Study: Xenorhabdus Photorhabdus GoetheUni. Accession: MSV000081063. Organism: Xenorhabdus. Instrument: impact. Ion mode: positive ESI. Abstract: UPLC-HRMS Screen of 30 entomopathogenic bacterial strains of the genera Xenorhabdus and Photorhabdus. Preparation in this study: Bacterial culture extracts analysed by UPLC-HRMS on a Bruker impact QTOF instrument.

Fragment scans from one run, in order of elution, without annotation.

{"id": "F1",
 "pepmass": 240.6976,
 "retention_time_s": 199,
 "data": [[97.0742, 460], [98.0769, 63], [103.0531, 58], [105.0676, 181], [114.1011, 1000], [115.1031, 47], [120.0794, 218], [125.0695, 92], [131.1281, 49], [139.0981, 107], [141.1018, 50], [154.0727, 49], [156.1226, 47], [168.1492, 116], [181.0969, 132], [195.1493, 185], [197.1279, 64], [210.1684, 122]]}

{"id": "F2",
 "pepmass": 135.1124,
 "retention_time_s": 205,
 "data": [[95.0833, 274], [97.0747, 1000], [106.0634, 259], [107.9526, 215], [109.0503, 348], [112.0604, 141], [112.9029, 59], [114.1035, 489], [115.1009, 467], [119.0317, 126], [120.0440, 185], [122.0818, 274]]}

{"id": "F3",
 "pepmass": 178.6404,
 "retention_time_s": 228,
 "data": [[97.0738, 585], [97.9670, 46], [98.0779, 40], [114.1009, 1000], [139.0960, 128], [155.1159, 61]]}

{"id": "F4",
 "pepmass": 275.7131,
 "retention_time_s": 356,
 "data": [[97.0742, 259], [99.0898, 123], [114.1011, 1000], [126.0899, 96], [129.1011, 364], [139.0957, 120], [141.1015, 113], [153.1006, 75], [168.1489, 126], [184.1329, 351], [185.1757, 170], [195.1500, 305], [201.1603, 171], [210.1707, 136], [212.1785, 100], [219.1711, 255], [267.1998, 148], [275.7130, 663]]}

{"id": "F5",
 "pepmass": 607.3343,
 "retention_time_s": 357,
 "data": [[116.0686, 72], [136.0752, 73], [185.1651, 56], [213.1598, 73], [217.1334, 42], [229.1552, 55], [230.1131, 1000], [231.1163, 138], [245.1292, 46], [326.2093, 49], [337.2222, 81], [365.2173, 124], [492.7972, 45], [594.3250, 92], [607.3292, 48]]}

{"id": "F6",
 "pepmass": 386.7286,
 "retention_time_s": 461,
 "data": [[129.1010, 203], [190.0318, 114], [295.0563, 127], [379.2258, 157], [379.7260, 129], [379.9778, 77], [383.7292, 864], [383.9798, 1000], [384.2301, 637], [384.7318, 93], [386.7291, 175]]}

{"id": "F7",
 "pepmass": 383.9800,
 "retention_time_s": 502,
 "data": [[129.1010, 181], [190.0323, 132], [257.1984, 43], [260.0820, 50], [295.0574, 147], [321.2427, 47], [321.7479, 48], [323.6752, 111], [323.9270, 73], [324.1780, 51], [368.7146, 39], [374.9712, 49], [375.2177, 37], [379.2263, 256], [379.7253, 143], [379.9780, 83], [380.2262, 38], [383.9800, 1000]]}

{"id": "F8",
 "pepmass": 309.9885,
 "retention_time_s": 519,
 "data": [[95.0831, 131], [114.0371, 207], [129.1005, 1000], [130.1039, 110], [184.0788, 91], [190.0318, 325], [191.0371, 93], [257.1967, 136], [260.0784, 118], [286.2097, 89], [295.0550, 451], [301.9183, 247], [302.1702, 116], [302.9864, 210], [303.1859, 140], [306.7876, 160], [306.9878, 131], [309.9869, 471]]}

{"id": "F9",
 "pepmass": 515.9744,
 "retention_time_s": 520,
 "data": [[102.0654, 81], [103.0740, 85], [124.0800, 88], [131.0870, 88], [133.0846, 368], [146.0930, 171], [147.1012, 85], [153.0997, 97], [160.1084, 60], [175.1146, 123], [177.1125, 128], [191.1274, 102], [221.1381, 67], [235.1538, 67], [352.2596, 163], [509.9706, 88], [510.3025, 90], [515.9745, 1000]]}

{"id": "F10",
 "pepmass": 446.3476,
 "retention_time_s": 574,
 "data": [[97.0987, 25], [360.2731, 26], [366.2769, 23], [385.2912, 23], [408.1372, 19], [426.1391, 53], [428.3396, 29], [434.3419, 66], [434.6750, 51], [440.3452, 367], [440.6784, 217], [441.0146, 80], [441.3474, 54], [442.3021, 21], [444.2859, 64], [444.3450, 61], [444.6761, 21], [446.3480, 1000]]}

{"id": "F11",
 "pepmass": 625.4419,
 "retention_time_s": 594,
 "data": [[112.1101, 70], [225.1960, 261], [253.1905, 625], [254.1934, 104], [274.1918, 132], [275.1954, 41], [324.2657, 71], [352.2592, 557], [353.2622, 110], [465.3431, 1000], [466.3464, 240], [467.3496, 64]]}

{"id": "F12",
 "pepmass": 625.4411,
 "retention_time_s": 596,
 "data": [[112.1104, 91], [225.1962, 229], [253.1908, 578], [254.1935, 92], [274.1916, 144], [309.2169, 40], [324.2643, 69], [352.2593, 546], [353.2629, 99], [465.3431, 1000], [466.3459, 265], [467.3499, 47]]}

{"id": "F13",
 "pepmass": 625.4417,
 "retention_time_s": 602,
 "data": [[112.1116, 47], [225.1950, 172], [253.1909, 415], [254.1963, 51], [274.1904, 146], [324.2640, 60], [352.2591, 417], [353.2625, 130], [465.3434, 1000], [466.3476, 283], [467.3511, 46]]}

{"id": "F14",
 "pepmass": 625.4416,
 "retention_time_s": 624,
 "data": [[126.1269, 116], [225.1976, 195], [253.1899, 286], [254.1942, 71], [274.1909, 113], [324.2653, 63], [352.2592, 545], [353.2623, 104], [366.2768, 54], [465.3427, 1000], [466.3484, 211], [622.3957, 258], [623.3992, 85], [625.4443, 63]]}

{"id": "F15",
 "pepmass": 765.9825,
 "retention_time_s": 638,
 "data": [[143.1146, 291], [171.1124, 347], [230.1141, 321], [242.1498, 1000], [313.1895, 345], [341.2193, 628], [381.2453, 250], [412.2541, 695], [426.2700, 312], [460.3130, 533], [525.3375, 453], [596.3399, 854], [597.3489, 266], [638.4229, 520], [639.4300, 290], [709.4575, 364], [710.4261, 273], [765.9854, 1000]]}

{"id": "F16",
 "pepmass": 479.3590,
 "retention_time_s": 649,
 "data": [[126.1268, 288], [140.1065, 218], [161.0089, 81], [173.0112, 92], [177.0193, 113], [219.0516, 77], [239.2115, 251], [240.2102, 79], [267.2069, 1000], [331.1900, 84], [339.2845, 82], [358.2019, 84], [366.2744, 823], [369.0823, 78], [460.3162, 142], [475.7929, 78], [476.2852, 106], [479.3608, 234]]}

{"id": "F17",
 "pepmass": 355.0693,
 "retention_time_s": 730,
 "data": [[100.0754, 135], [126.9540, 127], [135.0015, 144], [169.0708, 132], [170.9163, 130], [184.8899, 189], [207.0258, 158], [225.0412, 135], [247.8712, 155], [250.9697, 369], [256.8177, 228], [267.0000, 1000], [267.9963, 654], [268.9764, 442], [285.0096, 594], [286.0085, 276], [324.3275, 166], [355.0697, 192]]}

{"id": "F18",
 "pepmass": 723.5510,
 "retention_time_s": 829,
 "data": [[158.9642, 70], [210.2213, 97], [224.2377, 133], [226.9513, 165], [274.1908, 144], [323.3058, 227], [324.3076, 54], [349.2851, 61], [351.3000, 201], [363.2509, 71], [422.3725, 97], [423.3782, 56], [450.3687, 529], [451.3717, 181], [563.4526, 1000], [564.4556, 401], [565.4580, 68], [723.5557, 71]]}

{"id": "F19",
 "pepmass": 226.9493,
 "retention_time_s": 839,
 "data": [[96.0486, 167], [96.9356, 1000], [97.9369, 408], [113.9294, 160], [114.0902, 177], [114.9492, 284], [116.9723, 180], [124.9423, 216], [126.9656, 190], [137.9627, 346], [141.9357, 294], [147.0677, 163], [155.9722, 225], [156.9845, 190], [159.9456, 150], [160.9463, 222], [161.0939, 180], [208.0348, 154]]}

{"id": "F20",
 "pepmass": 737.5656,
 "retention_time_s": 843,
 "data": [[158.9641, 53], [224.2371, 196], [226.9516, 118], [274.1910, 204], [309.2178, 54], [311.2941, 321], [337.3206, 280], [338.3218, 56], [363.2990, 65], [365.3159, 304], [366.3202, 57], [381.2937, 53], [436.3899, 121], [464.3845, 587], [465.3866, 149], [577.4672, 1000], [578.4719, 322], [579.4684, 47]]}

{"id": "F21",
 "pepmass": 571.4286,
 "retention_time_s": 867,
 "data": [[133.0847, 1000], [144.0758, 219], [155.0973, 169], [166.0906, 204], [177.1119, 615], [188.1035, 242], [210.1165, 156], [221.1384, 311], [226.9509, 162], [232.1295, 148], [265.1639, 128], [341.3406, 143], [436.7744, 132], [562.9164, 520], [563.4164, 363], [565.3924, 321], [565.8960, 224], [571.4296, 551]]}

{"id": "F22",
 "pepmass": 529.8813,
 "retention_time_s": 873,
 "data": [[99.1132, 113], [129.9854, 105], [133.0855, 1000], [134.0868, 88], [158.9639, 306], [177.1131, 208], [179.1763, 85], [191.0272, 140], [194.9775, 108], [205.1059, 120], [221.1379, 173], [226.9511, 176], [247.0430, 89], [327.2013, 313], [369.3430, 105], [409.3333, 87], [487.2720, 137], [527.3881, 218]]}

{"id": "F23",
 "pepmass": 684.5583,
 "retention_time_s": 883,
 "data": [[147.0649, 238], [149.0441, 284], [207.0317, 368], [221.0847, 743], [225.0431, 333], [226.9507, 221], [239.0960, 322], [266.9998, 249], [281.0499, 219], [299.0627, 221], [341.0182, 806], [355.0695, 812], [356.0706, 296], [357.0689, 180], [359.0305, 344], [429.0878, 1000], [430.0890, 366], [431.0869, 259]]}

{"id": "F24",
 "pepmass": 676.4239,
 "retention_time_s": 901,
 "data": [[111.0428, 15], [119.0839, 132], [120.0872, 76], [135.0794, 27], [226.9516, 25], [239.2360, 36], [240.2395, 42], [265.9617, 21], [385.2953, 17], [386.2970, 27], [387.3004, 25], [419.1822, 15], [495.2649, 22], [520.3688, 16], [521.3727, 23], [551.3287, 16], [663.4523, 24], [676.4261, 1000]]}
